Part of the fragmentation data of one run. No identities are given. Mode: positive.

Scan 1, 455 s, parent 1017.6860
m_z <- c(104.1069, 184.0735, 478.3297, 496.3404, 522.3563)
rel_int <- c(14, 100, 4, 25, 6)

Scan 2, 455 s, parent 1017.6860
m_z <- c(478.2643, 496.3112, 504.3038, 510.3036, 522.3338, 536.3639, 625.4417, 679.3095)
rel_int <- c(17, 100, 12, 7, 97, 6, 30, 6)

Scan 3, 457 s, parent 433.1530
m_z <- c(215.0556, 222.9926, 244.9877, 271.2333, 279.0583, 321.0065, 335.1212, 377.0432)
rel_int <- c(10, 8, 9, 10, 34, 27, 76, 100)

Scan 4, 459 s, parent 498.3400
m_z <- c(104.1069, 105.1102, 184.0735, 185.0770, 186.0778, 480.3351, 498.3460)
rel_int <- c(48, 15, 100, 38, 29, 12, 30)

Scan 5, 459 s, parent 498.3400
m_z <- c(104.0567, 184.0331, 185.0315, 186.0351, 478.3898, 479.3787, 480.3481)
rel_int <- c(7, 26, 11, 6, 5, 52, 100)

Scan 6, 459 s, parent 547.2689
m_z <- c(104.1068, 184.0734, 185.0772, 528.3454, 529.3444)
rel_int <- c(41, 100, 10, 6, 4)

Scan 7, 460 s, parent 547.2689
m_z <- c(184.0244, 399.3772, 433.3581, 487.3257, 491.0777, 511.4175, 528.2712, 529.3229, 530.2997)
rel_int <- c(31, 3, 9, 6, 20, 3, 87, 100, 11)

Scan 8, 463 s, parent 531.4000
m_z <- c(104.1069, 105.1102, 184.0736, 185.0771, 186.0779, 513.3954, 531.4053)
rel_int <- c(49, 14, 100, 40, 26, 16, 68)

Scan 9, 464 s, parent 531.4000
m_z <- c(184.0173, 185.0305, 186.0328, 511.3393, 512.3765, 513.3533)
rel_int <- c(30, 10, 5, 4, 55, 100)

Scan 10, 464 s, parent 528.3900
m_z <- c(104.1068, 184.0733, 510.3828)
rel_int <- c(44, 100, 9)

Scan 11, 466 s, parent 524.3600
m_z <- c(183.9771, 184.9875, 186.0772, 504.3016, 505.3028, 506.2760)
rel_int <- c(27, 11, 7, 4, 37, 100)

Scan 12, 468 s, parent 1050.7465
m_z <- c(104.1069, 184.0735, 258.1103, 504.3455, 511.3889, 522.3561, 529.3994)
rel_int <- c(58, 100, 3, 9, 10, 53, 54)

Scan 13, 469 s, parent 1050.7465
m_z <- c(504.2661, 511.2776, 522.2444, 528.3734, 529.2781, 536.3458, 543.2531, 625.3445, 632.4001)
rel_int <- c(15, 16, 100, 4, 96, 6, 6, 23, 21)

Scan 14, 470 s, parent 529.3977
m_z <- c(184.0349, 185.0126, 511.3884, 512.3814)
rel_int <- c(24, 6, 23, 100)

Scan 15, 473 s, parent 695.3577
m_z <- c(184.0989, 241.8636, 249.2550, 294.2887, 317.8130, 366.3961, 382.1887, 438.1997, 442.4676, 447.2705, 472.9394, 505.5168, 506.8187, 509.3561, 517.2465, 518.3304, 535.6867, 541.1713, 544.1860, 552.4635, 555.1860, 561.6066, 580.2468, 582.4826, 594.2571, 603.3541, 619.4511, 635.5422, 637.4777, 639.3198, 645.2562, 647.4307, 659.2451, 667.9364, 677.4869, 678.4011)
rel_int <- c(17, 25, 37, 26, 19, 15, 26, 12, 16, 41, 18, 11, 36, 41, 15, 33, 18, 15, 20, 38, 18, 11, 59, 21, 11, 19, 31, 31, 20, 21, 53, 48, 17, 17, 100, 19)

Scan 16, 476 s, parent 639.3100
m_z <- c(338.0276, 393.0867, 394.0899, 395.0918, 526.1846, 527.1866, 582.2458, 583.2490, 639.3123)
rel_int <- c(3, 5, 8, 7, 13, 31, 23, 100, 17)

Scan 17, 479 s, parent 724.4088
m_z <- c(222.0287, 295.1164, 350.9185, 406.3535, 419.2995, 420.4316, 455.2455, 468.2963, 479.2566, 541.5404, 544.4135, 553.7262, 592.2368, 600.2932, 619.5629, 637.2868, 638.2955, 639.1923, 643.6848, 664.4900, 665.2964, 675.1517, 677.5379, 679.4653, 685.9576, 690.1179, 692.5479, 706.5048, 707.4722)
rel_int <- c(4, 3, 4, 7, 7, 3, 7, 5, 8, 4, 4, 6, 7, 4, 5, 25, 100, 6, 4, 5, 26, 9, 5, 8, 24, 15, 4, 27, 8)

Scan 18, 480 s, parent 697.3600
m_z <- c(637.2122, 638.3343, 639.4467, 679.5561, 688.2963)
rel_int <- c(100, 10, 9, 6, 3)

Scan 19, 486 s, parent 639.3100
m_z <- c(338.0268, 393.0865, 394.0900, 395.0918, 471.1239, 526.1839, 527.1863, 582.2460, 583.2488, 639.3126)
rel_int <- c(3, 5, 8, 7, 3, 13, 29, 23, 100, 17)

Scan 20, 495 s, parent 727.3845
m_z <- c(110.9436, 136.1060, 142.8477, 185.0236, 185.8398, 196.9672, 212.8313, 220.2668, 293.9655, 369.1816, 417.9921, 503.8493, 557.2033, 613.2682, 616.1954, 650.7762, 669.3320, 677.7281)
rel_int <- c(5, 4, 5, 7, 5, 5, 6, 6, 5, 27, 6, 6, 16, 67, 6, 7, 100, 6)

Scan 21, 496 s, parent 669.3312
m_z <- c(181.0264, 245.0942, 283.1097, 313.1202, 369.1829, 383.1988, 501.1440, 557.2071, 613.2692, 669.3318)
rel_int <- c(17, 7, 11, 28, 99, 4, 3, 50, 100, 49)

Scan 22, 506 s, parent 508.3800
m_z <- c(104.0200, 181.0460, 184.0367, 283.2495, 431.3358, 448.3238, 449.2898, 489.4480, 490.3440, 491.4501)
rel_int <- c(100, 3, 12, 5, 7, 3, 9, 8, 28, 3)

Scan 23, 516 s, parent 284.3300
m_z <- c(90.0711, 99.0363, 109.0161, 134.1125, 142.0918, 153.0703, 166.1736, 176.9559, 178.1277, 179.0952, 180.8441, 184.0476, 186.1709, 196.2243, 200.0732, 206.1205, 220.0639, 222.1717, 224.0997, 225.0250, 226.1683, 227.1397, 228.2067, 239.0844, 242.2262, 248.3009, 249.2771, 253.8071, 256.1108, 266.1479, 267.2257)
rel_int <- c(3, 4, 6, 8, 5, 4, 6, 7, 10, 3, 10, 6, 7, 6, 29, 10, 5, 7, 15, 11, 10, 6, 5, 5, 28, 4, 11, 4, 9, 100, 48)

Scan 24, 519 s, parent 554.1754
m_z <- c(225.1322, 270.9099, 295.2317, 296.0490, 297.2588, 313.2761, 346.8483, 371.1278, 377.2616, 450.8828, 493.3708, 494.3050, 495.4546, 496.2758, 509.1130, 510.0110, 519.0779, 535.6249, 536.6295, 537.4610)
rel_int <- c(3, 4, 4, 6, 7, 5, 6, 100, 4, 3, 4, 10, 6, 10, 5, 4, 16, 3, 30, 22)

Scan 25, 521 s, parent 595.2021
m_z <- c(97.1015, 109.1015, 125.0955, 184.0748, 281.2552, 479.2451, 479.5097, 559.4786, 577.4804)
rel_int <- c(64, 46, 60, 50, 35, 35, 38, 64, 100)

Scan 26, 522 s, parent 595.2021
m_z <- c(375.3610, 393.3612, 405.3102, 535.4420, 559.3784, 576.5773, 577.3987)
rel_int <- c(3, 3, 4, 3, 19, 10, 100)

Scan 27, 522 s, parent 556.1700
m_z <- c(123.9921, 216.7598, 299.1489, 525.1866)
rel_int <- c(87, 94, 100, 80)

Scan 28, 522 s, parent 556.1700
m_z <- c(264.1724, 291.0951, 299.1476, 300.1614, 305.8075, 319.2357, 327.9545, 341.1567, 350.1922, 371.2372, 372.1279, 373.0842, 388.2694, 394.2379, 395.2184, 397.4583, 421.2917, 428.0442, 438.1146, 439.2474, 441.2963, 443.3092, 454.2832, 471.1779, 494.2584, 495.9367, 498.3867, 519.3701, 520.5103, 521.2320, 535.3694, 537.3229, 538.3384, 539.3605, 547.7224, 548.4442)
rel_int <- c(4, 6, 25, 7, 13, 5, 5, 4, 7, 42, 13, 68, 5, 4, 9, 4, 5, 5, 5, 5, 5, 7, 6, 11, 5, 28, 15, 18, 13, 12, 9, 27, 57, 100, 11, 4)

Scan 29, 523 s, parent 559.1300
m_z <- c(305.1874, 317.3714, 333.2770, 371.3032, 375.3625, 389.2621, 391.3890, 397.3459, 403.3496, 411.3679, 415.2363, 417.3397, 421.4200, 425.4330, 429.4691, 431.4827, 433.3723, 435.4014, 439.4071, 443.4041, 447.4418, 449.3694, 461.2661, 463.4157, 473.9304, 475.3584, 499.2263, 504.4525, 505.5390, 513.4093, 522.3414, 523.4389, 540.3896, 541.4238, 542.4552, 550.0630)
rel_int <- c(5, 3, 4, 4, 8, 4, 5, 4, 7, 6, 6, 7, 5, 4, 6, 6, 5, 3, 4, 5, 6, 4, 11, 6, 3, 6, 4, 4, 6, 3, 12, 37, 26, 100, 8, 27)

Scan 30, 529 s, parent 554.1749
m_z <- c(104.1071, 119.9505, 135.0712, 183.0457, 184.0754, 255.2348, 258.2562, 294.8958, 295.1957, 296.1981, 297.1780, 297.2046, 314.2086, 315.2136, 315.6982, 316.7485, 316.7641, 359.8992, 420.4832, 449.8451, 517.2585)
rel_int <- c(33, 24, 20, 19, 32, 22, 17, 17, 78, 100, 27, 54, 90, 23, 19, 17, 17, 19, 20, 20, 19)

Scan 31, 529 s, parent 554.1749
m_z <- c(193.0165, 295.1506, 296.0890, 297.1350, 298.1419, 302.1114, 313.1172, 314.0271, 314.8559, 340.3860, 348.1490, 363.3895, 371.0889, 409.8170, 426.1012, 433.3528, 463.5422, 468.0154, 480.2192, 481.9679, 491.0187, 493.3685, 494.4159, 495.3177, 496.1537, 508.3866, 512.2407, 517.5797, 518.4953, 519.2695, 520.3641, 523.3578, 535.2740, 536.3216, 537.2892, 538.0248)
rel_int <- c(6, 53, 83, 100, 25, 6, 23, 13, 6, 7, 5, 7, 35, 4, 6, 3, 5, 4, 6, 5, 8, 5, 7, 10, 22, 3, 5, 7, 4, 7, 6, 4, 11, 41, 53, 4)

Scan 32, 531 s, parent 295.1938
m_z <- c(123.0967, 125.0854, 139.1334, 148.9801, 157.1371, 159.1694, 165.2015, 171.1315, 177.2175, 179.1300, 185.1358, 193.1656, 199.2039, 207.0313, 219.1805, 221.2189, 225.1897, 234.8642, 239.1585, 245.2721, 249.2760, 253.0544, 263.3093, 264.1713, 267.2809, 277.1979, 278.0724)
rel_int <- c(5, 6, 4, 3, 7, 3, 4, 4, 3, 5, 4, 3, 4, 3, 7, 4, 6, 4, 6, 16, 10, 9, 60, 4, 6, 100, 8)

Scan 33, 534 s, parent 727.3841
m_z <- c(301.0074, 326.2813, 371.2004, 372.2372, 385.3757, 398.7963, 417.2637, 471.1332, 523.6471, 557.3573, 562.4833, 573.2687, 610.4089, 624.2742, 629.3779, 641.4391, 642.3659, 645.3275, 647.7147, 651.0752, 662.6436, 664.2540, 667.4115, 668.7011, 669.4390, 674.6566, 679.6558, 681.6523, 682.6335, 683.4601, 685.5384, 691.3577, 692.4403, 693.4963, 709.3221, 710.4913)
rel_int <- c(11, 14, 16, 16, 9, 10, 10, 13, 9, 15, 24, 9, 13, 9, 49, 17, 77, 19, 16, 22, 17, 27, 51, 28, 86, 14, 11, 10, 11, 25, 15, 11, 20, 14, 100, 32)

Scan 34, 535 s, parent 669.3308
m_z <- c(181.0264, 245.0942, 283.1095, 313.1202, 369.1829, 383.1984, 501.1448, 557.2072, 613.2692, 669.3309)
rel_int <- c(18, 7, 12, 29, 99, 4, 4, 53, 100, 46)

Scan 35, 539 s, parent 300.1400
m_z <- c(166.0143, 169.0436, 186.1455, 195.1091, 240.2995, 242.1279, 245.1754, 264.2916, 268.2002, 282.2000, 283.2699)
rel_int <- c(4, 6, 5, 5, 8, 4, 5, 10, 7, 40, 100)

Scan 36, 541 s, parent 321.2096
m_z <- c(89.1243, 109.0524, 110.9813, 132.9617, 153.0882, 155.9272, 161.0690, 164.9927, 175.2085, 177.1516, 179.0787, 181.1909, 187.1334, 189.0360, 190.2287, 190.9783, 193.0368, 195.1086, 201.1865, 203.1885, 205.0538, 206.1732, 207.2342, 211.0316, 225.0980, 233.0946, 241.2699, 243.1440, 261.0783, 265.1762, 275.1640, 277.0985, 279.1465, 285.2084, 303.0862, 304.1902)
rel_int <- c(3, 5, 4, 4, 4, 7, 6, 7, 8, 6, 7, 3, 7, 4, 6, 11, 9, 20, 5, 5, 3, 4, 3, 9, 4, 5, 3, 4, 13, 8, 14, 12, 5, 18, 100, 10)

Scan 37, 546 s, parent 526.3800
m_z <- c(104.1069, 105.1102, 184.0735, 185.0770, 186.0778, 507.3648, 508.3668, 526.3771)
rel_int <- c(41, 14, 100, 37, 23, 3, 11, 27)

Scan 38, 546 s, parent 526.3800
m_z <- c(184.0204, 184.9940, 186.0126, 506.4702, 507.3249, 508.2975)
rel_int <- c(34, 11, 4, 4, 100, 73)

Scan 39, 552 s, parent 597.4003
m_z <- c(219.1745)
rel_int <- c(100)

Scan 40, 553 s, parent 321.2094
m_z <- c(99.0480, 111.0742, 121.0932, 136.0932, 149.0754, 150.1060, 151.0497, 156.1166, 161.0209, 163.1140, 179.1277, 186.9306, 192.9382, 195.2116, 198.1717, 201.2258, 203.2048, 208.9928, 217.2211, 220.2548, 231.1954, 234.2341, 236.2648, 247.1807, 257.2676, 261.2577, 263.1300, 279.0860, 285.1184, 293.3447, 297.1789, 303.1518, 304.0399)
rel_int <- c(3, 12, 12, 4, 5, 13, 9, 16, 11, 3, 3, 8, 3, 15, 5, 6, 14, 4, 5, 4, 8, 3, 15, 10, 10, 26, 7, 3, 19, 4, 5, 100, 20)

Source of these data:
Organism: Homo sapiens
Mass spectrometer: LTQ Velos ETD
Sample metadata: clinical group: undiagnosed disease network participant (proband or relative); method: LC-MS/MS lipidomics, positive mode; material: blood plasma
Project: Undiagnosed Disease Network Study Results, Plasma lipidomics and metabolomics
